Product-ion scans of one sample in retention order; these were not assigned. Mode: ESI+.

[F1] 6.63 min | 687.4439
89.063; 0.03
101.101; 0.01
133.093; 0.01
145.127; 0.01
147.106; 0.02
151.093; 0.01
159.143; 0.04
161.123; 0.01
177.116; 0.03
184.079; 0.33
185.074; 0.01
221.142; 0.01
237.171; 0.02
248.838; 0.01
293.207; 0.01
317.198; 0.01
358.206; 0.01
465.281; 0.01
505.310; 0.01
505.345; 0.01
609.336; 0.01
684.374; 0.01
684.502; 0.01
684.967; 0.02
685.345; 0.02
685.430; 0.06
687.450; 1.00

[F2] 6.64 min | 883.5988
184.077; 0.05
193.120; 0.01
203.169; 0.02
261.057; 0.02
283.020; 0.02
309.180; 0.02
339.306; 0.02
341.307; 0.09
342.314; 0.03
465.302; 0.02
477.337; 0.01
625.532; 0.05
627.546; 0.35
628.552; 0.08
780.583; 0.01
874.583; 0.02
881.533; 0.02
883.610; 1.00

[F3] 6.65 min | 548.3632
89.065; 0.09
104.113; 0.46
125.007; 0.05
131.117; 0.04
133.093; 0.12
145.131; 0.03
159.144; 0.05
161.123; 0.04
171.111; 0.06
177.126; 0.04
184.083; 1.00
185.087; 0.07
239.173; 0.03
257.186; 0.09
271.208; 0.06
291.209; 0.04
337.219; 0.04
441.306; 0.08
442.309; 0.04
486.288; 0.05
527.383; 0.09
528.384; 0.10
529.387; 0.06
530.382; 0.08
531.398; 0.05
536.407; 0.04
545.352; 0.07
546.376; 0.08

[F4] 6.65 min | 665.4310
87.048; 0.30
89.067; 0.70
103.080; 0.69
133.093; 1.00
134.096; 0.24
145.130; 0.20
147.112; 0.20
159.147; 0.42
177.122; 0.40
178.123; 0.25
184.082; 0.58
191.139; 0.39
203.170; 0.22
206.156; 0.20
321.200; 0.21
337.243; 0.28
526.855; 0.23
531.142; 0.19
611.403; 0.36
662.430; 0.24
663.442; 0.25

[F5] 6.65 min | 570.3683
104.114; 0.17
125.102; 0.08
133.093; 0.14
153.099; 0.07
171.112; 0.25
177.119; 0.08
191.137; 0.06
211.144; 0.13
217.164; 0.07
221.161; 0.11
229.156; 0.15
239.176; 0.12
257.189; 0.39
297.214; 0.14
315.236; 0.07
343.264; 0.11
409.277; 0.10
427.288; 0.29
428.290; 0.07
467.325; 0.12
485.334; 0.47
486.331; 0.15
511.306; 0.10
513.369; 0.79
514.374; 0.13
567.371; 1.00
568.377; 0.61
568.719; 0.08

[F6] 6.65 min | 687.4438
87.050; 0.04
89.066; 0.05
131.081; 0.05
133.091; 0.04
145.129; 0.05
159.146; 0.06
173.169; 0.06
184.083; 1.00
185.084; 0.07
215.142; 0.06
238.156; 0.05
266.191; 0.04
268.174; 0.04
274.174; 0.04
329.213; 0.05
623.701; 0.04
684.390; 0.05
685.378; 0.05
685.448; 0.15
685.789; 0.11

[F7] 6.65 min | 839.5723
86.102; 0.03
146.988; 0.06
184.083; 1.00
185.086; 0.12
262.064; 0.03
575.535; 0.05
576.526; 0.04
577.543; 0.09
578.552; 0.07
597.510; 0.07
652.629; 0.03
653.623; 0.04
721.513; 0.09
777.641; 0.03
780.584; 0.38
781.586; 0.17
782.590; 0.11
835.690; 0.07
836.649; 0.17
837.655; 0.05
837.715; 0.06

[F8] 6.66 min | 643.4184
89.066; 0.38
101.067; 0.23
101.103; 0.51
103.083; 0.53
129.103; 0.22
131.092; 0.21
133.093; 1.00
145.133; 0.77
147.109; 0.67
164.090; 0.21
180.116; 0.34
184.081; 0.22
186.134; 0.33
187.125; 0.33
191.141; 0.31
203.178; 0.25
249.182; 0.22
345.200; 0.25
360.213; 0.21
373.236; 0.21
486.840; 0.25
581.425; 0.21
609.366; 0.21
624.348; 0.31
640.757; 0.31
640.927; 0.34
641.103; 0.42
641.358; 0.55

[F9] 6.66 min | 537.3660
89.066; 0.45
101.103; 0.19
103.081; 0.48
104.113; 0.66
127.084; 0.17
133.093; 0.28
145.135; 0.35
147.111; 0.18
159.146; 1.00
161.126; 0.19
164.124; 0.20
169.089; 0.20
172.121; 0.17
184.085; 1.00
193.144; 0.58
200.147; 0.19
208.147; 0.43
213.116; 0.22
222.167; 0.38
244.173; 0.19
261.220; 0.17
282.200; 0.17
315.195; 0.18
319.260; 0.21
337.223; 0.28
351.189; 0.18
518.379; 0.18
535.375; 0.21

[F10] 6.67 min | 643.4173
89.063; 0.34
101.101; 0.26
102.070; 0.20
115.121; 0.21
133.096; 1.00
145.129; 0.46
147.107; 0.46
159.148; 0.73
177.121; 0.34
217.191; 0.25
222.165; 0.21
381.244; 0.30
389.213; 0.22
417.275; 0.29
489.323; 0.23
593.375; 0.22
608.390; 0.21
640.417; 0.28
641.353; 0.31
641.425; 0.67
641.754; 0.70

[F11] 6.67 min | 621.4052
87.050; 0.16
89.067; 0.31
103.082; 0.31
131.112; 0.23
133.093; 0.46
145.130; 0.30
147.111; 0.18
159.145; 0.25
172.117; 0.19
177.121; 0.33
180.114; 0.18
184.083; 0.64
192.150; 0.15
200.152; 0.14
203.172; 0.17
213.121; 0.19
215.152; 0.16
221.149; 0.25
243.147; 0.16
252.176; 0.18
283.036; 0.22
288.210; 0.24
347.200; 0.15
540.024; 1.00
604.734; 0.15
618.391; 0.25
618.902; 0.16
619.420; 0.16

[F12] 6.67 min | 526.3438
184.083; 1.00
185.087; 0.06
524.393; 0.12

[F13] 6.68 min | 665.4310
133.093; 0.95
147.110; 0.32
158.101; 0.23
159.154; 0.27
173.019; 0.24
184.081; 0.23
186.135; 0.31
187.123; 0.35
208.152; 0.25
231.154; 0.50
235.134; 0.27
259.176; 0.24
311.167; 0.26
394.257; 0.26
487.305; 0.38
546.379; 1.00
548.384; 0.25
642.122; 0.32
663.386; 0.57
663.431; 0.32

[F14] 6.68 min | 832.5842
86.101; 0.04
146.989; 0.09
184.083; 1.00
185.082; 0.04
575.521; 0.05
627.555; 0.03
647.524; 0.04
649.545; 0.38
650.544; 0.16
652.630; 0.04
772.527; 0.06
773.543; 0.29
774.545; 0.14
775.550; 0.04
776.633; 0.06
780.595; 0.06
830.601; 0.11

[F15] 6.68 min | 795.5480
184.083; 1.00
185.087; 0.04
721.512; 0.03

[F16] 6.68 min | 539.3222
86.102; 0.21
89.064; 0.22
104.112; 0.63
125.006; 0.18
155.117; 0.17
166.075; 0.20
184.085; 1.00
243.172; 0.39
265.159; 0.20
297.186; 0.58
337.216; 0.44
518.383; 0.17
522.244; 0.16
537.357; 0.48

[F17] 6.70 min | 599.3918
89.065; 0.08
103.080; 0.20
131.111; 0.09
133.093; 0.10
145.127; 0.14
147.109; 0.08
159.144; 0.09
177.124; 0.09
191.135; 0.08
263.202; 0.08
266.192; 0.10
313.164; 1.00
314.172; 0.25
323.208; 0.09
341.315; 0.10
543.335; 0.08
564.346; 0.09
596.355; 0.13
596.390; 0.12
596.440; 0.12
597.289; 0.07
597.397; 0.23
597.725; 0.09

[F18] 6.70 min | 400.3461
71.090; 0.12
85.033; 1.00
86.101; 0.11
97.969; 0.08
98.989; 0.06
104.111; 0.06
109.107; 0.05
110.979; 0.08
125.005; 0.20
129.084; 0.06
133.073; 0.06
144.109; 0.09
163.022; 0.09
184.080; 0.06
239.253; 0.05
250.258; 0.05
283.273; 0.11
295.209; 0.05
296.211; 0.08
313.214; 0.12
319.208; 0.69
320.205; 0.05
321.236; 0.09
332.231; 0.06
337.217; 0.61
339.229; 0.10
341.278; 0.05

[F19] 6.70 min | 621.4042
89.065; 0.38
103.081; 0.43
133.092; 0.58
136.083; 0.24
147.110; 0.22
158.098; 0.23
179.120; 0.23
184.081; 0.84
186.131; 0.26
191.135; 0.34
203.173; 0.26
213.116; 0.26
217.189; 0.27
337.174; 0.20
343.267; 0.21
419.285; 0.24
430.277; 0.20
478.004; 0.31
483.333; 0.20
540.025; 1.00
554.201; 0.20
558.031; 0.23
619.339; 0.34
619.439; 0.22

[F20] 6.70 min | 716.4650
101.063; 0.04
103.082; 0.07
133.092; 0.15
153.109; 0.06
159.145; 0.08
165.108; 0.04
173.102; 0.05
177.121; 0.09
178.118; 0.04
184.080; 1.00
185.086; 0.06
546.371; 0.05
699.440; 0.05
713.454; 0.05

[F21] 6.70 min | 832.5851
86.102; 0.04
146.988; 0.14
184.081; 1.00
185.087; 0.04
577.542; 0.04
627.549; 0.04
647.519; 0.07
648.516; 0.04
649.535; 0.17
650.544; 0.12
652.618; 0.03
771.521; 0.04
773.534; 0.30
774.532; 0.16
830.600; 0.08

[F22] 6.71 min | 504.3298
89.065; 0.04
103.081; 0.04
210.129; 0.04
341.314; 0.07
443.267; 0.14
444.265; 0.08
461.279; 1.00
462.277; 0.22
463.280; 0.05
488.153; 0.03
501.329; 0.08
501.373; 0.04
502.337; 0.05

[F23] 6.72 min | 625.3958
184.079; 0.05
478.002; 0.05
540.019; 0.12
558.032; 0.03
621.920; 0.03
622.042; 1.00
623.046; 0.27

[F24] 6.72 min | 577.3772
87.067; 0.48
89.065; 0.92
103.079; 0.45
134.094; 0.55
135.120; 0.43
184.081; 0.87
193.140; 0.42
205.148; 0.45
478.345; 0.42
574.395; 0.56
575.318; 0.44
575.368; 1.00
575.504; 0.47

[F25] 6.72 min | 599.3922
104.112; 0.05
123.048; 0.03
133.092; 0.03
155.016; 0.06
177.117; 0.04
261.047; 0.05
267.277; 0.03
313.158; 0.03
317.068; 0.03
329.239; 0.04
335.080; 0.06
341.314; 0.92
342.318; 0.13
421.280; 0.03
487.297; 0.05
499.339; 0.04
565.327; 0.04
583.328; 0.03
585.421; 0.03
596.344; 0.03
596.391; 0.04
597.343; 0.04
597.387; 0.17
597.718; 0.07
599.400; 1.00

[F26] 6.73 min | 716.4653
89.066; 0.11
103.081; 0.05
104.108; 0.09
133.090; 0.10
159.141; 0.05
171.108; 0.05
177.122; 0.07
184.078; 1.00
185.078; 0.05
229.151; 0.09
337.275; 0.06
546.366; 0.15
547.366; 0.07
577.522; 0.07
713.458; 0.21
714.431; 0.07
714.500; 0.06
716.472; 0.76

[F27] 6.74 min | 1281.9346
104.111; 0.03
184.079; 0.10
185.086; 0.01
524.381; 0.19
525.383; 0.07
526.374; 0.01
538.398; 0.01
546.361; 0.14
547.364; 0.06
548.365; 0.01
758.582; 0.24
759.584; 0.11
760.595; 0.08
761.593; 0.04
772.612; 0.01
780.559; 0.03
781.568; 0.02
782.565; 0.02
783.561; 0.01
832.619; 0.01
861.669; 0.02
861.742; 0.01
863.719; 0.02
1069.726; 0.01
1277.900; 0.02
1278.937; 0.01
1279.941; 0.02
1281.948; 1.00

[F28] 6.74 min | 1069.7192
104.111; 0.16
487.290; 0.05
524.382; 0.05
546.363; 1.00
547.369; 0.30
548.365; 0.03
780.561; 0.06
1069.730; 0.46

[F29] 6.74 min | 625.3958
393.982; 0.03
476.002; 0.03
477.996; 0.06
540.016; 0.11
622.039; 1.00
623.043; 0.24
623.327; 0.05
625.403; 0.11

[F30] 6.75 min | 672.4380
87.047; 0.04
89.063; 0.05
133.088; 0.07
177.116; 0.04
184.079; 0.36
191.134; 0.04
275.191; 0.05
383.231; 0.04
433.250; 0.04
478.329; 0.04
546.359; 0.19
548.367; 0.05
578.297; 0.04
630.316; 0.04
669.428; 0.10
669.933; 0.05
670.357; 0.04
670.452; 0.06
672.445; 1.00

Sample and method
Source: Homo sapiens
MS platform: maXis
Clinical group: inflammatory bowel disease
Material: blood serum
Study: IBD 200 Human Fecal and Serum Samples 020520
